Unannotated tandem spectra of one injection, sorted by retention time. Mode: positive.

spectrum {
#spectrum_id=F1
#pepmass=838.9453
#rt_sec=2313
|m/z|intensidad|
|-----|-----|
|175.133|100|
|193.966|52|
|199.169|36|
|211.977|73|
|227.200|43|
|233.175|34|
|255.232|23|
|285.949|80|
|303.960|66|
|306.091|24|
|323.094|24|
|324.101|32|
|329.177|64|
|347.187|26|
}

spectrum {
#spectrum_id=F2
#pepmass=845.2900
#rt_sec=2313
|m/z|intensidad|
|-----|-----|
|175.133|100|
|176.136|12|
|227.013|36|
|231.004|51|
|233.175|55|
|235.977|21|
|255.009|10|
|291.216|13|
|348.101|11|
|357.018|38|
|414.373|13|
|455.399|62|
|456.402|20|
|469.144|15|
}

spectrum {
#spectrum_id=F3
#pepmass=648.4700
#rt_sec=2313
|m/z|intensidad|
|-----|-----|
|193.966|16|
|211.977|22|
|233.175|100|
|249.992|26|
|256.263|18|
|291.216|20|
|295.998|23|
|306.091|18|
|309.227|15|
|320.070|13|
|323.093|13|
|324.102|18|
|362.140|17|
|418.219|14|
}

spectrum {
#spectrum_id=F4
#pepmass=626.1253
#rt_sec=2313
|m/z|intensidad|
|-----|-----|
|149.023|100|
|150.027|12|
|157.122|18|
|167.033|11|
|175.133|40|
|193.966|12|
|211.976|21|
|227.200|37|
|233.174|16|
|249.956|26|
|252.873|12|
|285.010|15|
|355.069|18|
|383.886|22|
}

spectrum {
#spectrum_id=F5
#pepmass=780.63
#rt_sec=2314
|m/z|intensidad|
|-----|-----|
|167.034|100|
|241.179|14|
|263.058|15|
|311.166|18|
|319.011|30|
|329.178|63|
|330.180|18|
|344.991|22|
|346.987|7|
|347.187|17|
|457.116|14|
|477.194|28|
|478.196|7|
|569.239|12|
}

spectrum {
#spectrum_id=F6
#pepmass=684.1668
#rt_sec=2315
|m/z|intensidad|
|-----|-----|
|149.023|100|
|167.034|9|
|175.133|14|
|285.009|10|
|299.062|8|
|328.905|9|
|353.266|21|
|355.069|10|
|356.898|11|
|359.028|22|
|360.027|8|
|372.894|23|
|382.878|17|
|383.885|15|
}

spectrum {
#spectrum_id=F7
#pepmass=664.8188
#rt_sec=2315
|m/z|intensidad|
|-----|-----|
|149.023|100|
|157.122|23|
|167.055|11|
|168.069|12|
|175.133|49|
|225.043|14|
|233.175|19|
|285.009|20|
|299.062|15|
|313.273|14|
|329.178|12|
|355.071|11|
|359.028|71|
|383.886|23|
}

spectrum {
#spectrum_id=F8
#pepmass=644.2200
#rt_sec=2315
|m/z|intensidad|
|-----|-----|
|149.023|24|
|165.971|19|
|175.133|26|
|193.966|73|
|211.977|100|
|226.007|12|
|242.002|25|
|269.997|21|
|285.992|18|
|288.080|22|
|306.091|29|
|323.094|25|
|324.101|31|
|338.132|20|
}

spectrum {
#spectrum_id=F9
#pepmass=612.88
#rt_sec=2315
|m/z|intensidad|
|-----|-----|
|149.023|61|
|238.964|28|
|263.058|43|
|289.088|49|
|307.099|73|
|317.011|64|
|319.011|85|
|324.979|58|
|326.980|29|
|341.993|57|
|342.990|100|
|344.990|72|
|351.088|46|
|437.106|50|
}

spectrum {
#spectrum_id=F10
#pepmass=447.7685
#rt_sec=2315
|m/z|intensidad|
|-----|-----|
|71.086|100|
|73.048|13|
|91.058|8|
|105.034|14|
|149.023|29|
|193.966|35|
|207.065|11|
|211.976|53|
|242.003|13|
|323.093|9|
|338.134|7|
|417.156|15|
|418.158|11|
|419.153|8|
}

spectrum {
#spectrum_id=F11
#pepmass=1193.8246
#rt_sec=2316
|m/z|intensidad|
|-----|-----|
|149.023|17|
|150.027|6|
|171.005|10|
|189.016|13|
|301.141|47|
|302.144|10|
|413.266|100|
|414.269|29|
|415.272|4|
}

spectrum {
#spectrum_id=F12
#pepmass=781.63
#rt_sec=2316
|m/z|intensidad|
|-----|-----|
|167.034|17|
|168.037|4|
|263.057|5|
|281.171|4|
|301.141|9|
|319.010|11|
|329.177|5|
|330.178|3|
|344.990|8|
|346.987|5|
|393.297|100|
|413.265|44|
|457.113|5|
}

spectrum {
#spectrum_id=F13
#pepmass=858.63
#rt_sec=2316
|m/z|intensidad|
|-----|-----|
|199.169|34|
|227.200|47|
|233.175|54|
|328.905|34|
|329.177|65|
|356.898|44|
|372.894|100|
|382.878|66|
|383.885|73|
|468.382|29|
|470.410|55|
|485.020|45|
|502.898|32|
|550.238|36|
}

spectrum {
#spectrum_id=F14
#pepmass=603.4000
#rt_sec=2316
|m/z|intensidad|
|-----|-----|
|149.023|37|
|175.133|33|
|217.998|47|
|218.995|28|
|307.099|25|
|317.011|20|
|319.011|31|
|330.123|46|
|331.121|32|
|335.116|48|
|341.993|29|
|342.991|25|
|344.990|32|
|353.127|100|
}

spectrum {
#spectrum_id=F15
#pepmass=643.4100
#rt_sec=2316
|m/z|intensidad|
|-----|-----|
|149.023|17|
|165.971|18|
|175.133|31|
|193.966|87|
|211.977|100|
|226.007|16|
|242.002|24|
|269.997|18|
|285.992|20|
|288.080|21|
|306.091|27|
|323.094|30|
|324.101|39|
|338.132|20|
}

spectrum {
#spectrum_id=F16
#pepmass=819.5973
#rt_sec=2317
|m/z|intensidad|
|-----|-----|
|175.133|9|
|193.966|14|
|211.977|18|
|306.090|10|
|311.166|21|
|323.095|11|
|324.101|11|
|329.177|100|
|330.180|18|
|347.188|42|
|429.260|18|
|433.204|11|
|477.193|57|
|478.196|13|
}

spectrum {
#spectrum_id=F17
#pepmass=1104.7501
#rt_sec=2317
|m/z|intensidad|
|-----|-----|
|105.034|6|
|149.023|19|
|211.976|7|
|309.149|4|
|310.158|7|
|311.166|17|
|312.170|4|
|313.274|11|
|329.177|100|
|330.180|17|
|347.188|49|
|348.190|9|
|433.203|5|
|477.193|12|
}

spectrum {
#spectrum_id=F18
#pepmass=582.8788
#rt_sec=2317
|m/z|intensidad|
|-----|-----|
|105.034|8|
|149.023|100|
|150.027|9|
|167.034|6|
|211.976|3|
|307.098|3|
|311.166|10|
|329.177|44|
|330.180|11|
|342.989|4|
|347.188|21|
|348.190|4|
|477.193|8|
}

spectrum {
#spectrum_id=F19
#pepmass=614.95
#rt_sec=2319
|m/z|intensidad|
|-----|-----|
|149.023|76|
|263.058|38|
|289.088|38|
|307.100|61|
|316.014|32|
|317.011|80|
|319.010|72|
|321.005|40|
|324.979|46|
|341.992|73|
|342.990|100|
|344.989|69|
|351.089|47|
|437.104|45|
}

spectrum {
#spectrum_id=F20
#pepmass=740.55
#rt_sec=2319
|m/z|intensidad|
|-----|-----|
|167.034|88|
|168.037|11|
|171.138|75|
|172.141|8|
|227.200|100|
|228.203|16|
|299.061|4|
|313.273|8|
|329.177|6|
}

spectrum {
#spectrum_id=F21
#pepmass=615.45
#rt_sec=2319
|m/z|intensidad|
|-----|-----|
|149.023|69|
|263.058|46|
|306.101|40|
|307.099|66|
|317.010|67|
|319.010|86|
|321.007|43|
|324.979|43|
|326.978|39|
|341.992|62|
|342.990|100|
|344.989|63|
|351.089|39|
|437.104|44|
}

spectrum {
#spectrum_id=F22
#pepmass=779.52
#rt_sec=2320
|m/z|intensidad|
|-----|-----|
|167.034|100|
|168.037|9|
|241.179|19|
|259.190|14|
|311.166|11|
|319.011|14|
|329.177|55|
|330.179|14|
|344.990|6|
|347.186|26|
|457.113|4|
|477.196|25|
|478.197|10|
|569.241|5|
}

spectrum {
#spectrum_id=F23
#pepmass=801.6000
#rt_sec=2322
|m/z|intensidad|
|-----|-----|
|167.034|73|
|168.037|17|
|189.016|4|
|301.140|26|
|413.266|100|
}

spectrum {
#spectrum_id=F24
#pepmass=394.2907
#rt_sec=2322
|m/z|intensidad|
|-----|-----|
|57.071|12|
|71.086|14|
|72.090|4|
|149.023|100|
|150.027|58|
|151.028|7|
}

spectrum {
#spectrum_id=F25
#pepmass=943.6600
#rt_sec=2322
|m/z|intensidad|
|-----|-----|
|149.023|100|
|150.026|9|
|167.034|8|
|311.166|18|
|319.011|7|
|329.177|67|
|330.180|14|
|342.990|5|
|344.990|6|
|347.188|12|
|433.203|6|
|477.193|35|
|478.196|11|
|589.319|9|
}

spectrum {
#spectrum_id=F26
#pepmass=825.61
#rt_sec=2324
|m/z|intensidad|
|-----|-----|
|175.133|100|
|227.013|25|
|233.174|48|
|266.959|14|
|268.959|14|
|329.177|40|
|331.181|13|
|342.991|15|
|347.187|14|
|357.018|32|
|359.027|12|
|433.149|32|
|434.154|13|
|477.193|19|
}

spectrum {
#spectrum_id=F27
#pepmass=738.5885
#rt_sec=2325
|m/z|intensidad|
|-----|-----|
|57.071|10|
|71.086|16|
|149.023|100|
|150.027|9|
|167.034|10|
|171.138|3|
|227.201|3|
}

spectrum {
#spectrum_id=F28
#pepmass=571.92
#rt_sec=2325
|m/z|intensidad|
|-----|-----|
|175.133|52|
|182.190|100|
|217.999|25|
|218.995|44|
|227.200|22|
|233.175|20|
|311.164|22|
|329.177|85|
|330.123|35|
|331.120|60|
|347.188|45|
|443.244|18|
|457.225|32|
|477.194|32|
}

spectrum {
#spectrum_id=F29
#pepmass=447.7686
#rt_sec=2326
|m/z|intensidad|
|-----|-----|
|71.086|100|
|73.048|14|
|91.058|10|
|105.034|17|
|149.023|39|
|167.056|7|
|193.966|32|
|207.065|10|
|211.977|49|
|242.002|12|
|269.997|8|
|417.155|22|
|418.159|18|
|419.153|9|
}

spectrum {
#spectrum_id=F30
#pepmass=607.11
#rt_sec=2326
|m/z|intensidad|
|-----|-----|
|149.023|70|
|171.138|44|
|175.133|38|
|227.013|46|
|227.200|54|
|229.009|100|
|241.002|27|
|266.958|21|
|319.012|20|
|335.116|40|
|353.127|94|
|354.130|21|
|357.018|23|
|359.014|34|
}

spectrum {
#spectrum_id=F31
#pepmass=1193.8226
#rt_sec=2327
|m/z|intensidad|
|-----|-----|
|149.023|61|
|150.027|17|
|151.028|5|
|167.034|7|
|171.005|10|
|189.016|13|
|301.141|46|
|302.144|7|
|413.266|100|
|414.269|26|
}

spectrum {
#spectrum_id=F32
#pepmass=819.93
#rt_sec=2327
|m/z|intensidad|
|-----|-----|
|193.966|14|
|211.977|21|
|306.090|11|
|311.166|21|
|319.011|7|
|323.094|11|
|324.100|10|
|329.177|100|
|330.180|17|
|347.188|37|
|429.261|17|
|433.203|9|
|477.193|54|
|478.196|15|
}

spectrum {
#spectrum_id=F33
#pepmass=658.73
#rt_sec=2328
|m/z|intensidad|
|-----|-----|
|195.084|14|
|211.977|16|
|227.200|35|
|233.174|100|
|234.178|16|
|271.943|18|
|291.216|25|
|313.271|16|
|362.137|15|
|389.250|15|
|447.291|19|
|505.334|19|
|563.374|24|
|621.419|24|
}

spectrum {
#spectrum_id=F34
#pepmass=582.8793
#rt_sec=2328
|m/z|intensidad|
|-----|-----|
|105.034|10|
|149.023|100|
|150.027|10|
|167.034|7|
|211.976|4|
|307.099|5|
|311.166|9|
|329.177|41|
|330.181|9|
|342.989|5|
|344.991|4|
|347.188|23|
|348.190|4|
|477.193|7|
}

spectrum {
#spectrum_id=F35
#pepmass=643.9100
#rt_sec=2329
|m/z|intensidad|
|-----|-----|
|149.023|28|
|165.971|18|
|175.134|28|
|193.966|79|
|211.977|100|
|226.007|15|
|242.002|26|
|269.997|17|
|285.992|21|
|288.080|18|
|306.090|28|
|323.094|32|
|324.100|35|
|338.132|15|
}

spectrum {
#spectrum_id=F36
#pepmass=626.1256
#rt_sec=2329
|m/z|intensidad|
|-----|-----|
|149.023|100|
|157.122|21|
|167.034|10|
|175.133|40|
|193.966|12|
|211.977|17|
|227.200|46|
|233.174|12|
|249.956|29|
|283.262|9|
|285.009|11|
|299.061|10|
|355.070|18|
|383.887|15|
}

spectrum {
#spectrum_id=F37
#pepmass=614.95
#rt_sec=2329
|m/z|intensidad|
|-----|-----|
|149.023|83|
|263.057|45|
|307.099|64|
|316.013|36|
|317.010|61|
|319.011|100|
|321.007|37|
|324.979|47|
|326.980|36|
|341.993|74|
|342.990|92|
|344.990|77|
|351.089|35|
|437.104|38|
}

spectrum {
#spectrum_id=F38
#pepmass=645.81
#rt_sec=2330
|m/z|intensidad|
|-----|-----|
|149.023|90|
|157.122|19|
|165.971|17|
|175.133|100|
|193.966|86|
|194.969|14|
|211.976|92|
|233.174|33|
|242.002|21|
|288.080|13|
|306.091|19|
|323.093|30|
|324.099|34|
|338.132|16|
}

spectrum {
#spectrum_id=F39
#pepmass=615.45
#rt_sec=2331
|m/z|intensidad|
|-----|-----|
|149.023|86|
|263.058|64|
|307.099|62|
|317.012|61|
|319.011|100|
|321.006|39|
|324.979|58|
|326.977|37|
|341.993|49|
|342.991|95|
|344.990|75|
|346.986|52|
|351.089|45|
|437.106|37|
}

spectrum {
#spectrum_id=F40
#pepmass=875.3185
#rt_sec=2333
|m/z|intensidad|
|-----|-----|
|233.175|44|
|235.977|100|
|236.980|24|
|253.987|36|
|258.928|28|
|282.951|22|
|325.987|20|
|339.896|24|
|348.102|61|
|349.105|22|
|366.113|22|
|424.132|21|
|484.427|50|
|485.428|21|
}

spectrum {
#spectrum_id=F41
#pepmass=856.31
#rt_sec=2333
|m/z|intensidad|
|-----|-----|
|199.169|84|
|207.065|66|
|227.200|100|
|233.174|89|
|235.977|67|
|253.987|32|
|255.231|42|
|271.942|30|
|329.178|37|
|348.101|50|
|466.416|67|
|621.418|33|
|737.500|28|
|853.583|51|
}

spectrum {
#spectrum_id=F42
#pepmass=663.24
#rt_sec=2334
|m/z|intensidad|
|-----|-----|
|193.966|15|
|199.169|16|
|211.977|18|
|227.201|23|
|233.175|100|
|234.178|16|
|271.943|21|
|274.274|16|
|289.955|16|
|291.216|25|
|313.273|38|
|329.177|17|
|362.137|15|
|495.264|31|
}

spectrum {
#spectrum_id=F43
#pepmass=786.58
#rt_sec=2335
|m/z|intensidad|
|-----|-----|
|167.034|4|
|175.133|4|
|189.015|3|
|281.172|6|
|301.141|14|
|302.144|9|
|393.297|100|
|394.300|93|
|395.303|21|
|396.306|3|
|413.266|41|
|414.269|44|
|415.272|10|
}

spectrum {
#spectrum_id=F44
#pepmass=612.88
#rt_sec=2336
|m/z|intensidad|
|-----|-----|
|149.023|59|
|263.057|32|
|289.088|42|
|307.099|56|
|316.014|30|
|317.010|58|
|319.011|78|
|324.980|47|
|326.980|30|
|341.993|57|
|342.990|100|
|344.990|60|
|351.088|38|
|437.104|45|
}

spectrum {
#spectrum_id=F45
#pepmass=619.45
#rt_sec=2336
|m/z|intensidad|
|-----|-----|
|175.133|32|
|193.966|78|
|211.977|100|
|242.002|39|
|262.101|20|
|269.997|24|
|285.991|31|
|288.009|22|
|288.078|22|
|306.091|42|
|323.093|58|
|324.102|40|
|338.132|47|
|418.216|30|
}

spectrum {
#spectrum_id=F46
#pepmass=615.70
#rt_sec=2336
|m/z|intensidad|
|-----|-----|
|149.023|79|
|196.974|34|
|263.057|52|
|307.100|51|
|317.011|55|
|319.011|100|
|321.006|42|
|324.978|50|
|326.979|45|
|342.990|77|
|344.990|82|
|346.986|37|
|437.106|35|
|457.116|38|
}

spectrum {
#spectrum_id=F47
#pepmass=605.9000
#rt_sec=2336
|m/z|intensidad|
|-----|-----|
|149.023|49|
|175.133|25|
|217.998|24|
|218.995|22|
|222.990|21|
|227.013|61|
|229.009|40|
|241.002|22|
|319.011|40|
|335.116|43|
|342.990|23|
|344.989|33|
|353.127|100|
|357.019|25|
}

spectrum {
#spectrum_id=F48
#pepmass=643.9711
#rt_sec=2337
|m/z|intensidad|
|-----|-----|
|193.966|84|
|193.994|16|
|211.977|100|
|233.175|26|
|242.002|25|
|255.967|15|
|269.997|24|
|285.991|23|
|288.080|17|
|306.090|38|
|323.094|31|
|324.101|52|
|338.132|21|
|418.215|20|
}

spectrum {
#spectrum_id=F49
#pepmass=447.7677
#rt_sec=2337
|m/z|intensidad|
|-----|-----|
|71.086|100|
|73.048|12|
|91.058|7|
|105.034|14|
|149.023|28|
|193.966|30|
|207.065|13|
|211.976|51|
|226.008|7|
|242.003|12|
|269.997|7|
|323.094|9|
|417.155|10|
|418.159|8|
}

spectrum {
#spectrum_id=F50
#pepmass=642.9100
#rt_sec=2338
|m/z|intensidad|
|-----|-----|
|149.023|17|
|157.122|18|
|165.971|20|
|175.133|30|
|193.966|94|
|211.977|100|
|242.003|29|
|269.997|23|
|285.992|18|
|288.079|26|
|306.090|39|
|323.093|34|
|324.101|34|
|338.132|23|
}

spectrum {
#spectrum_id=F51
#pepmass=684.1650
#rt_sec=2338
|m/z|intensidad|
|-----|-----|
|149.023|100|
|167.034|10|
|175.133|18|
|252.872|9|
|254.888|11|
|328.903|16|
|355.890|13|
|356.899|20|
|359.028|19|
|372.894|49|
|382.878|35|
|383.885|35|
|485.019|11|
|502.900|13|
}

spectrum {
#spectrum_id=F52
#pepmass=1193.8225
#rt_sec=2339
|m/z|intensidad|
|-----|-----|
|149.023|74|
|150.027|25|
|151.028|5|
|167.034|9|
|171.005|11|
|189.016|13|
|301.141|45|
|302.144|7|
|413.266|100|
|414.269|27|
}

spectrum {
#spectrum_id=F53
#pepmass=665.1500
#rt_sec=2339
|m/z|intensidad|
|-----|-----|
|149.023|52|
|157.122|38|
|159.138|8|
|175.133|100|
|176.136|9|
|199.169|9|
|227.200|10|
|233.175|38|
|285.010|9|
|291.216|8|
|299.061|6|
|359.028|27|
|383.886|8|
|495.266|7|
}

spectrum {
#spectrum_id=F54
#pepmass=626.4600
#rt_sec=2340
|m/z|intensidad|
|-----|-----|
|149.023|100|
|157.122|22|
|175.133|43|
|193.966|23|
|211.976|38|
|227.201|66|
|233.175|16|
|249.956|31|
|266.958|20|
|283.263|13|
|285.009|18|
|299.061|13|
|323.095|13|
|355.069|22|
}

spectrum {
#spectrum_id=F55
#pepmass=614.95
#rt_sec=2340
|m/z|intensidad|
|-----|-----|
|149.023|75|
|263.058|56|
|306.102|39|
|307.100|49|
|316.013|51|
|317.011|47|
|319.011|100|
|321.006|47|
|326.979|36|
|341.992|93|
|342.991|77|
|344.990|82|
|346.985|35|
|437.104|35|
}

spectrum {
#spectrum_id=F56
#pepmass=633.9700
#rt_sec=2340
|m/z|intensidad|
|-----|-----|
|149.023|67|
|157.122|26|
|171.138|64|
|175.133|63|
|193.966|89|
|211.977|100|
|227.200|97|
|233.175|28|
|242.002|31|
|266.958|90|
|306.090|34|
|323.094|36|
|324.102|28|
|379.082|30|
}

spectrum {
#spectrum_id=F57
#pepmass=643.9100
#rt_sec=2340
|m/z|intensidad|
|-----|-----|
|149.023|21|
|157.122|22|
|165.971|22|
|175.133|49|
|193.966|84|
|211.977|100|
|242.002|28|
|269.996|24|
|285.991|20|
|288.080|21|
|306.091|32|
|323.094|26|
|324.101|31|
|338.133|31|
}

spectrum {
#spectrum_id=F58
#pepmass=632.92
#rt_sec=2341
|m/z|intensidad|
|-----|-----|
|149.023|100|
|157.122|40|
|175.133|98|
|193.966|56|
|211.977|93|
|227.201|23|
|233.175|38|
|242.002|22|
|269.996|19|
|285.991|20|
|288.080|20|
|306.090|26|
|323.093|29|
|324.101|34|
}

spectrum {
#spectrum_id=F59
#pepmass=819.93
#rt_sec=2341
|m/z|intensidad|
|-----|-----|
|175.133|30|
|193.966|74|
|211.977|100|
|242.002|42|
|285.991|26|
|306.091|43|
|319.011|33|
|323.094|48|
|324.100|42|
|329.177|83|
|344.990|23|
|347.187|28|
|429.261|53|
|477.193|42|
}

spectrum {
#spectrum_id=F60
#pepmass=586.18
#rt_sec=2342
|m/z|intensidad|
|-----|-----|
|175.133|92|
|227.200|100|
|228.204|20|
|233.174|31|
|315.147|39|
|317.182|28|
|319.011|24|
|329.051|19|
|329.177|38|
|330.180|23|
|333.158|23|
|344.992|22|
|447.184|29|
|584.482|27|
}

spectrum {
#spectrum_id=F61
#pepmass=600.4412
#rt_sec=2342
|m/z|intensidad|
|-----|-----|
|175.133|53|
|217.999|50|
|229.009|41|
|233.174|23|
|306.102|21|
|316.014|26|
|322.022|27|
|330.123|100|
|341.993|42|
|348.003|22|
|348.133|25|
|426.254|29|
|442.247|31|
|460.127|21|
}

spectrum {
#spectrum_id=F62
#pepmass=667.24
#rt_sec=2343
|m/z|intensidad|
|-----|-----|
|225.043|15|
|233.175|60|
|234.178|7|
|239.095|14|
|285.010|28|
|291.217|13|
|299.061|14|
|341.017|8|
|342.993|8|
|355.070|19|
|359.028|100|
|360.028|30|
|361.027|15|
|383.885|18|
}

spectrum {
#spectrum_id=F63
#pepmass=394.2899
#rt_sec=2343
|m/z|intensidad|
|-----|-----|
|57.071|11|
|71.086|14|
|72.090|3|
|149.023|100|
|150.027|54|
|151.028|6|
}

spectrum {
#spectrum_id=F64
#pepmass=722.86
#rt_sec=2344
|m/z|intensidad|
|-----|-----|
|149.023|47|
|157.122|6|
|167.034|5|
|171.138|29|
|175.133|15|
|199.169|66|
|227.201|100|
|228.204|5|
|233.175|5|
|255.232|9|
|301.141|3|
|393.297|19|
|394.300|4|
|413.266|11|
}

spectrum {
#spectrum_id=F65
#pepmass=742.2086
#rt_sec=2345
|m/z|intensidad|
|-----|-----|
|167.034|9|
|171.138|18|
|175.133|18|
|211.977|18|
|227.200|28|
|242.003|8|
|299.062|12|
|301.141|27|
|308.142|8|
|310.158|10|
|311.294|9|
|329.177|14|
|413.266|100|
|414.270|22|
}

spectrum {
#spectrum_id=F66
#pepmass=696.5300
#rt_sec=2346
|m/z|intensidad|
|-----|-----|
|149.023|17|
|171.138|76|
|172.141|9|
|199.169|7|
|227.201|100|
|228.204|15|
|311.294|3|
|328.904|4|
|356.898|4|
|372.894|9|
|382.878|5|
|383.885|6|
|413.266|4|
}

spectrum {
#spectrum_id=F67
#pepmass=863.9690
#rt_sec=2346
|m/z|intensidad|
|-----|-----|
|233.175|36|
|235.977|100|
|249.956|80|
|253.988|44|
|312.008|31|
|325.987|37|
|329.176|43|
|348.102|78|
|349.103|26|
|353.126|24|
|366.113|27|
|424.134|26|
|536.256|26|
|550.238|38|
}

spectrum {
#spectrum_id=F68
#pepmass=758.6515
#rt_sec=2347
|m/z|intensidad|
|-----|-----|
|57.071|11|
|59.050|7|
|71.086|17|
|101.060|23|
|111.044|47|
|112.048|3|
|129.055|100|
|130.058|6|
|147.065|27|
}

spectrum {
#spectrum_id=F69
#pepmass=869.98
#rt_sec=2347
|m/z|intensidad|
|-----|-----|
|193.966|83|
|211.976|100|
|233.175|32|
|255.933|58|
|256.929|76|
|257.004|30|
|273.943|47|
|274.940|22|
|324.103|15|
|329.176|17|
|499.390|20|
|505.334|12|
|795.542|14|
|853.587|13|
}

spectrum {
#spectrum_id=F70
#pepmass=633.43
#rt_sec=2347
|m/z|intensidad|
|-----|-----|
|149.023|48|
|171.138|47|
|175.133|40|
|193.966|73|
|211.976|100|
|227.201|53|
|242.003|26|
|266.958|39|
|269.997|22|
|288.081|19|
|306.090|28|
|323.094|31|
|324.101|36|
|338.132|25|
}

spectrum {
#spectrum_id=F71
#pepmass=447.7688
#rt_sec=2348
|m/z|intensidad|
|-----|-----|
|71.086|100|
|73.048|11|
|91.058|8|
|105.034|14|
|149.023|23|
|165.971|7|
|193.966|39|
|207.065|11|
|211.977|48|
|212.980|7|
|226.008|8|
|242.002|12|
|269.997|8|
|323.094|8|
}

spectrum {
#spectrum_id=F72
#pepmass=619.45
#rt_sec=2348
|m/z|intensidad|
|-----|-----|
|175.133|43|
|193.966|96|
|209.982|24|
|211.977|100|
|242.003|47|
|262.101|25|
|269.997|28|
|285.991|42|
|288.081|21|
|306.091|62|
|323.093|64|
|324.103|43|
|338.133|51|
|418.217|42|
}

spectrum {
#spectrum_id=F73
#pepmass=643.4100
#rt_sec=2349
|m/z|intensidad|
|-----|-----|
|149.023|20|
|165.971|15|
|175.133|24|
|193.966|80|
|211.977|100|
|242.003|24|
|255.964|18|
|269.997|17|
|285.991|18|
|288.079|25|
|306.090|31|
|323.093|32|
|324.101|37|
|338.133|24|
}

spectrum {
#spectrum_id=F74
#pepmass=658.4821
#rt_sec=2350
|m/z|intensidad|
|-----|-----|
|193.143|7|
|193.966|15|
|211.976|16|
|227.201|13|
|233.175|100|
|234.179|14|
|271.943|38|
|289.953|20|
|291.216|20|
|309.227|8|
|315.932|18|
|316.940|6|
|333.942|6|
|367.268|7|
}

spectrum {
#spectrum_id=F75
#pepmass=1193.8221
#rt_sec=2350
|m/z|intensidad|
|-----|-----|
|149.023|64|
|150.027|19|
|151.028|5|
|167.034|8|
|171.005|9|
|189.016|13|
|301.141|44|
|302.144|7|
|413.266|100|
|414.269|25|
}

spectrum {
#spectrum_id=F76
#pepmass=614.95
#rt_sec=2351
|m/z|intensidad|
|-----|-----|
|149.023|73|
|263.057|48|
|291.089|39|
|307.099|59|
|317.010|63|
|319.011|100|
|321.007|39|
|324.980|38|
|341.993|48|
|342.990|79|
|344.989|82|
|351.090|37|
|437.107|42|
|457.116|43|
}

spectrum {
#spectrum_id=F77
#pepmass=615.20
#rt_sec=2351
|m/z|intensidad|
|-----|-----|
|149.023|78|
|263.057|57|
|307.100|51|
|317.012|53|
|319.011|100|
|321.006|42|
|324.979|41|
|326.980|36|
|337.022|37|
|341.993|46|
|342.991|85|
|344.990|95|
|346.986|39|
|457.116|35|
}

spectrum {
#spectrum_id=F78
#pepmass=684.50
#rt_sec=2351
|m/z|intensidad|
|-----|-----|
|149.023|100|
|157.122|14|
|167.034|11|
|175.133|34|
|233.175|14|
|252.872|9|
|328.904|14|
|355.891|12|
|356.898|19|
|359.028|21|
|372.894|41|
|382.878|29|
|383.885|30|
|502.900|11|
}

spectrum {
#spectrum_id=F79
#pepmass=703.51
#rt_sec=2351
|m/z|intensidad|
|-----|-----|
|149.023|100|
|150.027|22|
|167.034|8|
|175.133|6|
|285.009|6|
|299.061|4|
|355.070|6|
|359.028|6|
|701.481|14|
}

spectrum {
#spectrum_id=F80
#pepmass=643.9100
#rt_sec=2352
|m/z|intensidad|
|-----|-----|
|149.023|19|
|165.971|17|
|175.133|27|
|193.966|91|
|211.977|100|
|242.002|25|
|262.101|16|
|269.997|22|
|285.992|18|
|288.080|21|
|306.090|31|
|323.093|33|
|324.100|35|
|338.132|26|
}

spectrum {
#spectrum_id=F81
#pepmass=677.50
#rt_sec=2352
|m/z|intensidad|
|-----|-----|
|149.023|27|
|150.027|4|
|157.122|7|
|171.138|75|
|175.133|18|
|227.200|100|
|233.175|7|
|284.294|11|
|285.298|9|
}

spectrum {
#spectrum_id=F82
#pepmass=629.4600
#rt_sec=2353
|m/z|intensidad|
|-----|-----|
|175.133|100|
|177.055|20|
|193.966|22|
|211.977|27|
|227.012|30|
|227.200|47|
|233.174|43|
|249.956|35|
|285.009|29|
|299.061|24|
|355.070|46|
|356.071|19|
|357.018|20|
|359.027|21|
}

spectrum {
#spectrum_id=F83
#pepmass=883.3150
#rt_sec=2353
|m/z|intensidad|
|-----|-----|
|227.200|12|
|233.175|24|
|248.948|20|
|265.962|22|
|266.959|100|
|267.962|14|
|268.959|36|
|270.954|10|
|285.949|12|
|286.972|16|
|287.944|16|
|303.959|11|
|305.955|12|
|353.127|10|
}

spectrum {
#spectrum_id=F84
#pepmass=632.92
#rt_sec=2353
|m/z|intensidad|
|-----|-----|
|149.023|71|
|157.122|26|
|175.133|58|
|193.966|63|
|211.976|100|
|227.200|18|
|233.175|20|
|242.002|26|
|269.997|17|
|285.990|19|
|288.080|21|
|306.090|26|
|323.093|28|
|324.101|35|
}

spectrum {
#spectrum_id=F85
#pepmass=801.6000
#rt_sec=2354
|m/z|intensidad|
|-----|-----|
|167.034|54|
|168.037|16|
|301.140|27|
|353.125|4|
|413.266|100|
}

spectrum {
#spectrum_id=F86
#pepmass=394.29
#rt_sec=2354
|m/z|intensidad|
|-----|-----|
|57.071|11|
|71.086|15|
|72.090|4|
|149.023|100|
|150.027|58|
|151.028|6|
}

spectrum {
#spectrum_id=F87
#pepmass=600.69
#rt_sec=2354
|m/z|intensidad|
|-----|-----|
|175.133|68|
|217.999|53|
|229.009|40|
|233.174|26|
|306.101|21|
|316.013|20|
|322.020|23|
|330.123|100|
|341.993|60|
|348.135|28|
|426.253|22|
|436.107|26|
|442.247|20|
|460.129|19|
}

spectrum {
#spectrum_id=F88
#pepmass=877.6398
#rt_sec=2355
|m/z|intensidad|
|-----|-----|
|217.998|23|
|221.961|100|
|233.174|36|
|235.998|18|
|239.971|62|
|245.982|59|
|263.993|24|
|265.963|28|
|266.958|23|
|282.951|27|
|283.947|31|
|372.895|21|
|484.427|26|
|485.429|46|
}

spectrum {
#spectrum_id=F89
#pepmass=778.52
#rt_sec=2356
|m/z|intensidad|
|-----|-----|
|167.034|100|
|168.037|5|
|241.180|24|
|253.896|4|
|259.190|8|
|274.188|5|
|319.009|5|
|329.177|21|
|428.161|5|
|706.799|6|
}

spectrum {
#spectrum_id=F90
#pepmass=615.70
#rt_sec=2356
|m/z|intensidad|
|-----|-----|
|149.023|79|
|235.026|34|
|263.058|48|
|307.099|50|
|317.012|47|
|319.010|100|
|321.007|33|
|324.978|34|
|326.981|38|
|337.023|32|
|342.990|67|
|344.990|94|
|346.985|31|
|351.087|32|
}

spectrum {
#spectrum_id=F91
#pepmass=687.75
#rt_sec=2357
|m/z|intensidad|
|-----|-----|
|233.175|100|
|245.226|51|
|263.237|56|
|285.009|30|
|291.217|26|
|299.257|46|
|355.069|30|
|359.028|59|
|361.027|27|
|372.893|28|
|389.159|46|
|390.167|34|
|462.189|50|
|685.487|32|
}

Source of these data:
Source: Theonella swinhoei
MS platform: Q Exactive
Strain: yellow chemotype
Material: whole sponge
Data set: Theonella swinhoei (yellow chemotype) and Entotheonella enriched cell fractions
